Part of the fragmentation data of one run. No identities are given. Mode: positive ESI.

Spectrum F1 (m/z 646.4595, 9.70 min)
117.0904 [43%]
157.1003 [39%]
186.1236 [52%]
215.1463 [33%]
226.9508 [82%]
243.9397 [56%]
255.1584 [30%]
325.2185 [45%]
337.1060 [100%]
545.3738 [47%]
580.9065 [30%]
604.4047 [33%]
612.9365 [30%]
617.4119 [42%]
628.4079 [58%]
628.7609 [32%]
641.4148 [46%]

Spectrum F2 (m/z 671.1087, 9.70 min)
90.9787 [11%]
226.9508 [30%]
230.9791 [9%]
255.9859 [8%]
336.9181 [8%]
348.7796 [8%]
362.9315 [12%]
364.9280 [9%]
430.9050 [7%]
536.9905 [8%]
647.4360 [11%]
648.1056 [46%]
648.4418 [100%]
648.7774 [30%]
649.1102 [41%]
667.4540 [15%]
668.6563 [7%]
669.4349 [62%]

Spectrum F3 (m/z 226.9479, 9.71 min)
90.9764 [100%]
91.9792 [2%]
108.9868 [1%]
158.9634 [33%]
159.0036 [1%]
176.9734 [1%]

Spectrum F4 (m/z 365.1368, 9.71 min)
90.9544 [1%]
90.9766 [9%]
158.9641 [13%]
159.9698 [1%]
162.0199 [1%]
170.0315 [1%]
184.8881 [2%]
226.9516 [17%]
228.9539 [1%]
230.9989 [1%]
294.9446 [1%]
298.9772 [1%]
319.8035 [1%]
339.0167 [1%]
363.1611 [1%]
363.2124 [1%]
363.2460 [5%]
365.1365 [100%]

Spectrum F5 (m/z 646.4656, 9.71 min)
115.0705 [67%]
186.1246 [86%]
215.1335 [67%]
244.1688 [59%]
267.1733 [100%]
287.1749 [79%]
325.2162 [59%]
337.0759 [70%]
337.0997 [91%]
551.2712 [68%]
628.0881 [92%]

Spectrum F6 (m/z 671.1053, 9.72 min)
158.9643 [29%]
216.9198 [8%]
226.9481 [28%]
233.0312 [11%]
430.9147 [9%]
647.7756 [12%]
648.1105 [66%]
648.4398 [84%]
648.7809 [49%]
649.1183 [26%]
667.4476 [14%]
667.7861 [14%]
668.4550 [8%]
668.6825 [9%]
669.3164 [13%]
669.4296 [100%]
669.5275 [10%]
669.5710 [16%]

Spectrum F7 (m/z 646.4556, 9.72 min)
90.9745 [35%]
186.1231 [66%]
186.1419 [33%]
215.1387 [52%]
226.9476 [99%]
228.8161 [44%]
233.1729 [58%]
244.1642 [59%]
247.8318 [36%]
325.2106 [62%]
337.1045 [100%]
611.3901 [38%]
628.4102 [38%]
641.7784 [46%]

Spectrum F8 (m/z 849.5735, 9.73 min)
158.9666 [14%]
216.9246 [11%]
226.9571 [30%]
265.9637 [10%]
303.9081 [8%]
362.9288 [13%]
409.8030 [9%]
420.8246 [8%]
430.9154 [15%]
546.8328 [8%]
785.5207 [8%]
814.5555 [8%]
815.0533 [11%]
845.0607 [12%]
845.5593 [8%]
845.6077 [15%]
847.6102 [17%]
849.5775 [100%]

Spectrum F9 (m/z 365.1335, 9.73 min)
90.9566 [2%]
90.9767 [23%]
108.9876 [1%]
129.9898 [2%]
158.9625 [13%]
160.9772 [2%]
162.9958 [4%]
166.1614 [1%]
197.9718 [1%]
204.0817 [1%]
226.9500 [18%]
243.0948 [3%]
278.1801 [1%]
361.7512 [2%]
363.1462 [2%]
363.2097 [1%]
363.2448 [6%]
365.1371 [100%]

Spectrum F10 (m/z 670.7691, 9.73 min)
90.9762 [13%]
158.9614 [16%]
162.9981 [9%]
226.9467 [37%]
250.1499 [7%]
352.8910 [10%]
362.9284 [15%]
640.4350 [9%]
647.7599 [10%]
648.1113 [100%]
648.4428 [91%]
648.7743 [35%]
649.1274 [10%]
649.7760 [8%]
667.1208 [24%]
667.4523 [16%]
667.8059 [13%]
668.4753 [8%]

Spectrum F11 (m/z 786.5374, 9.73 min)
82.9376 [16%]
99.0787 [16%]
158.9666 [26%]
162.0502 [12%]
226.9288 [14%]
226.9539 [61%]
252.8746 [17%]
265.9663 [17%]
515.8863 [13%]
762.1820 [12%]
782.3353 [12%]
782.5687 [12%]
783.0392 [15%]
783.1494 [14%]
783.2087 [15%]
784.5294 [16%]
784.5945 [25%]
786.5306 [100%]

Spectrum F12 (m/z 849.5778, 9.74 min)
90.9740 [7%]
216.9234 [6%]
219.1016 [5%]
226.9498 [27%]
241.1132 [6%]
336.9255 [5%]
430.9115 [5%]
747.4896 [5%]
770.6320 [5%]
797.5565 [5%]
805.5280 [8%]
815.5532 [15%]
826.5689 [20%]
827.0692 [7%]
845.5765 [5%]
847.1118 [8%]
847.6021 [7%]
849.5786 [100%]

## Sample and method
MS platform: maXis
Study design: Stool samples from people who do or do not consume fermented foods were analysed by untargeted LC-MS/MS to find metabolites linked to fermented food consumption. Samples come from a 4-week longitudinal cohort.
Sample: run type: blank
Data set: Danone fermentation study
